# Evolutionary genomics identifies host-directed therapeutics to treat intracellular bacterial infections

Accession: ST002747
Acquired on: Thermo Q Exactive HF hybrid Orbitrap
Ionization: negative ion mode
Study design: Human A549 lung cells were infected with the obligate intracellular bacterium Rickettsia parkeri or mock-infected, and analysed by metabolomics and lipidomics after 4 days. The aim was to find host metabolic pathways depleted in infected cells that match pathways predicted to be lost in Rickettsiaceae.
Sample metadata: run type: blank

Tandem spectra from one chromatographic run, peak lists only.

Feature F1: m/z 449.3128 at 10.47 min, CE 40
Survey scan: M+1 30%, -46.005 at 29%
ProductMz  norm. int.
54.8213  76
75.6313  80
301.7852  100
355.0447  98

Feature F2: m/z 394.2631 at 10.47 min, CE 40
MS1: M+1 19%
ProductMz  norm. int.
50.9999  9
59.0127  24
61.9871  100
116.8645  9
234.8256  11
312.1743  14

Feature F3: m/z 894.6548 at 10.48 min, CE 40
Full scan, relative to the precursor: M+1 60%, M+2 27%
ProductMz  norm. int.
68.0757  89
102.9494  92
183.9830  95
240.1451  100
241.1002  90

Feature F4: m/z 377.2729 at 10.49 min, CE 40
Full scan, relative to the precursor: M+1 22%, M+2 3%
ProductMz  norm. int.
56.9464  67
61.9872  62
301.7692  99
301.8086  100
317.8206  66

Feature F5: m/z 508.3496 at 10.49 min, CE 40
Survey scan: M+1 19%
ProductMz  norm. int.
61.9871  100
198.0772  21
204.9509  20
253.2724  20
259.1963  26
301.7972  38

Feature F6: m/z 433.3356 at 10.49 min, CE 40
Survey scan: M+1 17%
ProductMz  norm. int.
50.9147  12
59.0126  100
138.1089  17
175.0173  17
183.9342  14
219.8326  18
270.2896  14
301.7885  27
392.8657  16

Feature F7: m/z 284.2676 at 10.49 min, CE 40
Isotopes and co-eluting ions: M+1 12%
ProductMz  norm. int.
61.9874  9
78.8930  5
87.1200  6
119.8567  5
121.0552  6
284.2675  100

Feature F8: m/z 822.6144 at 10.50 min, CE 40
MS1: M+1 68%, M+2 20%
ProductMz  norm. int.
61.9871  100
100.8797  6
301.7946  8
325.9412  7

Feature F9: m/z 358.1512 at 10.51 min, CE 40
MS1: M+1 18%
ProductMz  norm. int.
59.0127  100
109.9653  24
136.1394  27
184.0430  81
298.1297  61

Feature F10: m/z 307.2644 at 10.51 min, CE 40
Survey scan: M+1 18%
ProductMz  norm. int.
98.9271  10
296.8199  14
301.7871  20
307.2632  100

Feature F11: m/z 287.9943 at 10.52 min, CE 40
ProductMz  norm. int.
59.0125  100
96.0502  5
104.9161  5
227.9726  8

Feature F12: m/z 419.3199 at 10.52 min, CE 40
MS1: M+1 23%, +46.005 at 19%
ProductMz  norm. int.
51.4513  27
59.0128  100
110.7328  26
127.3685  28
301.7827  34
403.2015  29

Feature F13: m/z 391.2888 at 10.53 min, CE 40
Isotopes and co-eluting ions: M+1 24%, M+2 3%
ProductMz  norm. int.
59.0125  100
301.7803  3
331.2677  2

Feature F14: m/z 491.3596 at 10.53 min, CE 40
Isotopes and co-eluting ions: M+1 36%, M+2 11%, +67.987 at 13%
ProductMz  norm. int.
60.9635  41
238.1608  45
301.7910  100
315.2210  43
460.2825  52

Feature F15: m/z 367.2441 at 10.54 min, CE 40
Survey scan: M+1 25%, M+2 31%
ProductMz  norm. int.
70.8849  57
301.2112  75
301.7786  100

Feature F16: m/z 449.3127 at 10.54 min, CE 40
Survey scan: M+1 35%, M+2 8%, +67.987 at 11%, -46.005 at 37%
ProductMz  norm. int.
73.7348  64
74.2847  58
83.3712  66
84.1365  62
140.3403  68
237.3171  80
301.7740  100
336.4970  80

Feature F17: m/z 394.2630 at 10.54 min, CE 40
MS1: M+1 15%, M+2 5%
ProductMz  norm. int.
59.0127  17
61.9871  100
73.9561  10
134.0182  10
161.9224  12

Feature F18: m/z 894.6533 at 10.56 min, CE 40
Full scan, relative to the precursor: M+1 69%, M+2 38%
ProductMz  norm. int.
77.6333  100
116.8770  77
137.0190  94
201.4293  80
501.4793  85

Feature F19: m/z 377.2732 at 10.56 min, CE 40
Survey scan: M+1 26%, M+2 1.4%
ProductMz  norm. int.
231.8715  52
284.0494  51
301.7834  100
323.1911  47

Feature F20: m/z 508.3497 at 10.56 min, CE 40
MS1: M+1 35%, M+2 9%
ProductMz  norm. int.
51.1071  19
61.9870  100
70.1336  18
86.9071  21
178.5630  20
302.5132  20
310.5579  21
387.8386  21

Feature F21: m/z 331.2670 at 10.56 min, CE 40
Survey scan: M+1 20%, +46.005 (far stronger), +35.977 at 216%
ProductMz  norm. int.
61.9867  8
295.2480  18
301.7685  7
313.2584  19
331.2663  100

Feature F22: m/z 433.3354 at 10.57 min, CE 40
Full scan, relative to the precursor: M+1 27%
ProductMz  norm. int.
59.0126  100
60.5076  12
67.7560  14
301.8019  26
339.1091  12

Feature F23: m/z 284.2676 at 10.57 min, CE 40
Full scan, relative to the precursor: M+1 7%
ProductMz  norm. int.
57.2016  5
59.6817  5
68.3763  5
113.1611  4
117.6199  5
157.4039  6
198.3127  5
284.2674  100

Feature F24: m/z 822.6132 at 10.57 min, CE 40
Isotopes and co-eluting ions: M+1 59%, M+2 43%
ProductMz  norm. int.
61.9870  100
70.9109  7
73.0502  9
150.1327  8
190.2195  8
259.1687  9
297.3615  9
301.7804  10
328.7677  8
434.3998  8
447.8994  8
602.0450  8
741.0522  9

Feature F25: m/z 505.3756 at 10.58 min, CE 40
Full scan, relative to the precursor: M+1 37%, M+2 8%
ProductMz  norm. int.
59.0125  100
248.0020  4
271.9825  3
301.7817  5
445.3481  5
492.8189  4

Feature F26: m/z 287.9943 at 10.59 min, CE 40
ProductMz  norm. int.
58.9027  5
59.0126  100
108.1380  5
156.9079  6
203.9715  7

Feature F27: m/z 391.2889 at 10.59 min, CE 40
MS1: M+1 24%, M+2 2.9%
ProductMz  norm. int.
59.0125  100
301.7917  2
331.2688  2

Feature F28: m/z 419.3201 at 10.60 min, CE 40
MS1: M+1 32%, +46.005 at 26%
ProductMz  norm. int.
59.0127  100
202.9945  43
232.9719  39
240.8864  38
301.7876  72
396.0028  40

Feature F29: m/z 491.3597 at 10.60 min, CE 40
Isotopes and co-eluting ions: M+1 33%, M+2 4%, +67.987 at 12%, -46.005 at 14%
ProductMz  norm. int.
61.9872  65
215.8643  65
301.7770  100
301.8119  79
316.2100  65

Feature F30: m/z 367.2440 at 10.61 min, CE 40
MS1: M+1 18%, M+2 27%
ProductMz  norm. int.
120.9817  45
301.7748  66
301.8083  100

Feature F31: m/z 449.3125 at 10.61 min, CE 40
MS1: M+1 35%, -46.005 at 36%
ProductMz  norm. int.
104.9259  56
134.9572  56
188.0307  73
301.7842  100
303.0917  72
307.8228  65
403.8714  67

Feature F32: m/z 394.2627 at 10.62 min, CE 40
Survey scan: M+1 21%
ProductMz  norm. int.
59.0126  27
61.9870  100
120.9200  11
129.0652  11
301.8049  16
312.1730  14

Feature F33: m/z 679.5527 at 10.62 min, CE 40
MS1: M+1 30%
ProductMz  norm. int.
59.0128  100
84.9247  28
176.0264  39
259.1794  29
264.0010  31
280.3110  33
301.8015  64
478.2801  29
526.3009  34
555.0440  33

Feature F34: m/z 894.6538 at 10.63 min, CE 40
ProductMz  norm. int.
102.9593  88
248.9589  94
648.3695  100
667.2892  92

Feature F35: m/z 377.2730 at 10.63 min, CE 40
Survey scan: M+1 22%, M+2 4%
ProductMz  norm. int.
112.1294  29
203.9227  32
232.7744  31
260.2510  38
301.7817  100
353.9164  36

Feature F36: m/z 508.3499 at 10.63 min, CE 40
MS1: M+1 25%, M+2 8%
ProductMz  norm. int.
56.9020  20
61.9871  100
99.1294  21
117.8820  21
290.1106  19
301.7825  34
459.7086  21

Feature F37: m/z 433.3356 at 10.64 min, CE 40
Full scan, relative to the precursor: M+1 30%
ProductMz  norm. int.
53.9854  17
59.0126  100
75.9136  19
145.0592  20
190.0290  19
217.8341  19
301.7792  28
360.1933  19

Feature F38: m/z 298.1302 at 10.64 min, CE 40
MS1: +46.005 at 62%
ProductMz  norm. int.
60.9741  33
62.9545  7
78.9478  8
166.0320  10
184.0147  11
184.0428  100

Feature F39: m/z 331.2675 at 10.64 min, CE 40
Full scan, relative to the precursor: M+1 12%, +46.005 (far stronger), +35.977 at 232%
ProductMz  norm. int.
53.9096  6
76.9690  6
77.1037  7
90.9111  7
120.9631  6
301.8049  12
313.2556  16
331.2671  100

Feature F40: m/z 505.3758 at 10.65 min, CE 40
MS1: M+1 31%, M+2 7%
ProductMz  norm. int.
59.0126  100
79.9745  4
301.7997  7
445.3535  9

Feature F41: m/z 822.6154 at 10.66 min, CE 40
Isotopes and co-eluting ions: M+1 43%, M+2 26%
ProductMz  norm. int.
59.0357  6
61.9870  100
175.0784  7
301.7812  9
494.0157  7

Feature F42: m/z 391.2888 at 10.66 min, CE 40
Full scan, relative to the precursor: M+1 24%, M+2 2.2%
ProductMz  norm. int.
59.0125  100
301.7698  1
301.8050  1
331.2683  2

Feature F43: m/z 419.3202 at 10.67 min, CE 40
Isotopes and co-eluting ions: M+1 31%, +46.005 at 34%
ProductMz  norm. int.
59.0127  100
107.9716  23
215.7803  27
301.7967  44
391.8217  30

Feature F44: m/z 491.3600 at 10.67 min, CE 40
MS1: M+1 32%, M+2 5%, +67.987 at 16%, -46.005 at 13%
ProductMz  norm. int.
77.8783  36
218.9508  48
219.8739  42
301.8000  100

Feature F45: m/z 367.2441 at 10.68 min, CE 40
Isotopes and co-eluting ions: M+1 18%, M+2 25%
ProductMz  norm. int.
61.9873  69
82.0388  40
163.9427  35
217.0036  39
238.0001  36
301.7961  100

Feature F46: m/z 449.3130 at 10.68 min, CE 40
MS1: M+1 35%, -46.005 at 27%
ProductMz  norm. int.
55.0706  17
111.0456  18
201.9702  16
225.8172  19
301.7826  100
443.4820  19

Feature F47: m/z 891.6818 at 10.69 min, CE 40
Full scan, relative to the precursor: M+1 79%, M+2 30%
ProductMz  norm. int.
301.7802  36
699.5580  100
731.6222  35
741.6078  44
831.6645  60

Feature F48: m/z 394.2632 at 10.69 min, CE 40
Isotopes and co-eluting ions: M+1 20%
ProductMz  norm. int.
59.0128  30
61.9871  100
78.9862  18
123.0208  16
267.7993  18
301.7860  28
312.1722  27

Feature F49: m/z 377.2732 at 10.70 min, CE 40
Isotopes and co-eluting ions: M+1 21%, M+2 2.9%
ProductMz  norm. int.
53.0075  72
66.9280  71
80.8785  62
232.1812  63
301.8063  82
353.0798  100

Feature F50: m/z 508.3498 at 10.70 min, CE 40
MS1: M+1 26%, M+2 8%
ProductMz  norm. int.
61.9870  100
121.9427  21
253.2391  24
445.5076  21

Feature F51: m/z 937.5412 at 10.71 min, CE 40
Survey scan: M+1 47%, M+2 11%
ProductMz  norm. int.
179.2104  17
301.7626  33
301.8044  100
314.0552  20
437.2297  20
672.3323  22

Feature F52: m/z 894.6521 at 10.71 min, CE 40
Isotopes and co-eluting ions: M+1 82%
ProductMz  norm. int.
62.6907  57
64.2005  50
91.2095  61
104.2077  59
108.9840  63
301.7810  100
447.3507  67

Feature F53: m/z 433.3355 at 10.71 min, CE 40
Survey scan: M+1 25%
ProductMz  norm. int.
55.9157  11
59.0125  100
155.0021  9
258.9293  11
290.8379  10
301.7876  31
358.6505  10
428.8983  12

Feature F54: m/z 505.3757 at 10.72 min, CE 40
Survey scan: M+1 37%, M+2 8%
ProductMz  norm. int.
59.0126  100
61.9874  4
140.1273  3
164.0647  3
174.9781  3
293.7933  3
301.7829  5
359.9114  3
426.0178  3
445.3574  9

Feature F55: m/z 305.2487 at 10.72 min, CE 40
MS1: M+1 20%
ProductMz  norm. int.
59.0125  31
86.0222  7
91.9649  6
130.0662  6
130.8588  6
141.0159  15
301.8008  8
305.2486  100

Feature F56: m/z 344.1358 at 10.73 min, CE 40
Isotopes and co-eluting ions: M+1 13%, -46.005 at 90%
ProductMz  norm. int.
53.5325  78
73.3650  76
82.4895  74
97.7897  79
245.2046  94
245.5056  84
301.8020  100

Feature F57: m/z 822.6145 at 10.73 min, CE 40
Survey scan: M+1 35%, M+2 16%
ProductMz  norm. int.
61.9870  100
97.8596  10
139.9781  8
140.9555  8
232.2611  8
314.7689  10
418.1906  10
655.8174  10

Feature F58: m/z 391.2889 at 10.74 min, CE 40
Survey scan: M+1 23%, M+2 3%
ProductMz  norm. int.
59.0126  100
108.0980  1
301.7834  1
331.2680  2

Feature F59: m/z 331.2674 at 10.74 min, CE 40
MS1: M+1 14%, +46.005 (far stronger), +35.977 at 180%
ProductMz  norm. int.
61.9873  8
91.9866  6
98.1187  6
138.1567  7
295.2467  16
313.2597  18
331.2674  100

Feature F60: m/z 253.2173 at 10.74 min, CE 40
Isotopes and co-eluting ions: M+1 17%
ProductMz  norm. int.
66.9418  1
253.2171  100

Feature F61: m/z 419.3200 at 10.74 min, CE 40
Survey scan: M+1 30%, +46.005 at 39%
ProductMz  norm. int.
59.0129  100
183.0145  36
241.9022  41
301.7947  65
361.9963  37

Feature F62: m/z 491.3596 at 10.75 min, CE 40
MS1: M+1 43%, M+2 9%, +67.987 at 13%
ProductMz  norm. int.
87.0958  73
128.9225  73
174.1597  78
301.8062  100

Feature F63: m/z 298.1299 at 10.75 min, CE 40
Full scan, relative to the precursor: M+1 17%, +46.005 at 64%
ProductMz  norm. int.
60.9738  34
77.9641  10
166.0325  14
184.0150  9
184.0432  100

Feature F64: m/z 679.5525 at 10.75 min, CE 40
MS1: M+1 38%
ProductMz  norm. int.
59.0051  22
59.0125  100
75.0533  20
240.7748  22
301.7804  31
301.8125  25

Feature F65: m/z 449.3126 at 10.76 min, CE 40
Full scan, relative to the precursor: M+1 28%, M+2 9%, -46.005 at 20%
ProductMz  norm. int.
158.1630  70
186.9667  70
216.8256  75
301.7763  100
301.8094  83
305.3328  65
351.7424  72

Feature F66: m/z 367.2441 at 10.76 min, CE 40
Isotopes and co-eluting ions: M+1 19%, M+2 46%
ProductMz  norm. int.
109.9958  64
138.9599  53
217.0034  61
273.8779  59
301.8015  100
304.3672  66

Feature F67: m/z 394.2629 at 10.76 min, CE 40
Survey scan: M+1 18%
ProductMz  norm. int.
59.0127  25
61.9871  100
301.7689  15
301.8029  23
312.1725  26

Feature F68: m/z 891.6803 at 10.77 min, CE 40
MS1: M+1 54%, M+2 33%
ProductMz  norm. int.
79.0962  18
133.0116  15
194.8536  14
301.7964  100
434.1169  16
535.8393  14
699.5600  34
703.5211  15
721.4210  17
741.6119  34
831.6628  16

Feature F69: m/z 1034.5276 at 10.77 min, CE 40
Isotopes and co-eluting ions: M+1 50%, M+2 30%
ProductMz  norm. int.
115.9194  100
136.9845  18
158.9748  35
296.0118  12
301.7915  29
382.8084  13
528.3036  17

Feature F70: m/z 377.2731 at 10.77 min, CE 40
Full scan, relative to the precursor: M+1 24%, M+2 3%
ProductMz  norm. int.
61.9873  60
79.2659  58
83.5556  61
182.4388  70
211.0333  64
301.7897  100
346.5441  64

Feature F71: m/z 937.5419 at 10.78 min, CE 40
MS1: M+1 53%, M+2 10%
ProductMz  norm. int.
120.7220  29
146.9056  27
301.7952  100
560.2754  32

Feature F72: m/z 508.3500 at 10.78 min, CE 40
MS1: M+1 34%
ProductMz  norm. int.
59.0128  20
61.9870  100
64.9922  21
87.9740  17
259.8877  21
301.7980  37

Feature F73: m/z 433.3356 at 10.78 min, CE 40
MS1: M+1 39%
ProductMz  norm. int.
59.0125  100
61.9873  16
80.9374  13
93.0398  17
270.9727  14
301.7728  43
301.8149  24

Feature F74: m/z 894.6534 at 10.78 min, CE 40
ProductMz  norm. int.
62.8960  55
246.8617  47
261.5148  51
301.7933  100

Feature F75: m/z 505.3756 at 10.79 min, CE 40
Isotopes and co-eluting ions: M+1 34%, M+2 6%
ProductMz  norm. int.
59.0125  100
154.8408  4
301.7916  9
401.7538  4
445.3509  8
460.4110  4

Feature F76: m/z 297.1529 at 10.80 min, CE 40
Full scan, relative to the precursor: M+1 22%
ProductMz  norm. int.
183.0115  44
297.1530  100

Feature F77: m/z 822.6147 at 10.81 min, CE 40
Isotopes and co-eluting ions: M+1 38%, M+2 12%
ProductMz  norm. int.
61.9871  100
95.9937  7
175.2220  7
238.0421  7
341.8680  8
363.7939  7

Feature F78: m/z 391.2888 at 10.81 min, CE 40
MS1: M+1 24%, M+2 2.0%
ProductMz  norm. int.
59.0125  100
301.7809  1
331.2674  1

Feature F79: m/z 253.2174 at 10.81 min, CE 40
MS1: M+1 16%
ProductMz  norm. int.
97.0630  1
253.2172  100

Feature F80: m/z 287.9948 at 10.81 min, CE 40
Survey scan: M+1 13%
ProductMz  norm. int.
59.0126  100
133.9491  5
158.9378  8
203.9718  6

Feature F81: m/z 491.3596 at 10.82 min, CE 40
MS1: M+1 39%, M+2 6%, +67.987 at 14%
ProductMz  norm. int.
83.0910  35
102.0074  32
301.7850  100
408.3547  36
480.1866  40

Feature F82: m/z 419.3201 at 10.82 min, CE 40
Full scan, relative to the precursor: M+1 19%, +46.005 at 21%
ProductMz  norm. int.
54.8955  24
59.0127  100
90.9646  27
255.2340  28
301.7898  55

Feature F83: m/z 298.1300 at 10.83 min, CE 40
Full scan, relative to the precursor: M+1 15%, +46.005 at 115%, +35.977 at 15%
ProductMz  norm. int.
60.9739  33
61.9870  9
127.0713  8
166.0321  17
184.0149  10
184.0428  100

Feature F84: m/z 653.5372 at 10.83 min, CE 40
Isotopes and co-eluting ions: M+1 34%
ProductMz  norm. int.
59.0128  100
119.9442  25
235.0017  23
324.1408  25
425.7558  25

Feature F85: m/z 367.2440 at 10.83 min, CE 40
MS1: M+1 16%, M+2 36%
ProductMz  norm. int.
111.9080  48
131.0225  54
154.0517  50
301.7636  64
301.8014  100

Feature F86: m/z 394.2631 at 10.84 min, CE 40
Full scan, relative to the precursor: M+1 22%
ProductMz  norm. int.
59.0126  24
61.9869  100
62.9259  12
139.0220  12
204.8134  13
216.0282  15
270.2476  10
301.7751  22

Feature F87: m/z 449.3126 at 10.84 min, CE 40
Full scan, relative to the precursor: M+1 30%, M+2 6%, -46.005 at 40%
ProductMz  norm. int.
57.1193  50
76.5185  55
90.7994  55
92.7787  60
101.3464  57
107.4482  64
146.3553  54
219.8633  60
221.6925  62
301.7914  100

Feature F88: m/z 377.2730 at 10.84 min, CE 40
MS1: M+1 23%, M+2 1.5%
ProductMz  norm. int.
192.1354  62
296.2198  57
301.8019  100
309.1725  72
337.7737  51
345.7622  62

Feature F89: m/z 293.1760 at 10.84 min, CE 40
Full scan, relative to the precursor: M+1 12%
ProductMz  norm. int.
71.0127  7
79.9564  7
96.9589  33
136.0885  25
177.0911  9
192.1147  20
193.1589  42
205.1229  6
220.1459  51
221.1540  100
221.1758  7
236.1050  72
249.1860  9
293.1777  53

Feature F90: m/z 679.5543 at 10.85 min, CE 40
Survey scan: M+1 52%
ProductMz  norm. int.
59.0096  24
59.0124  100
301.8001  30
308.2805  23
359.1755  20
412.0504  25
557.1890  25

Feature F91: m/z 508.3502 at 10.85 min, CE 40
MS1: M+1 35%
ProductMz  norm. int.
59.0127  23
61.9871  100
99.1346  18
101.1249  17
301.7842  34
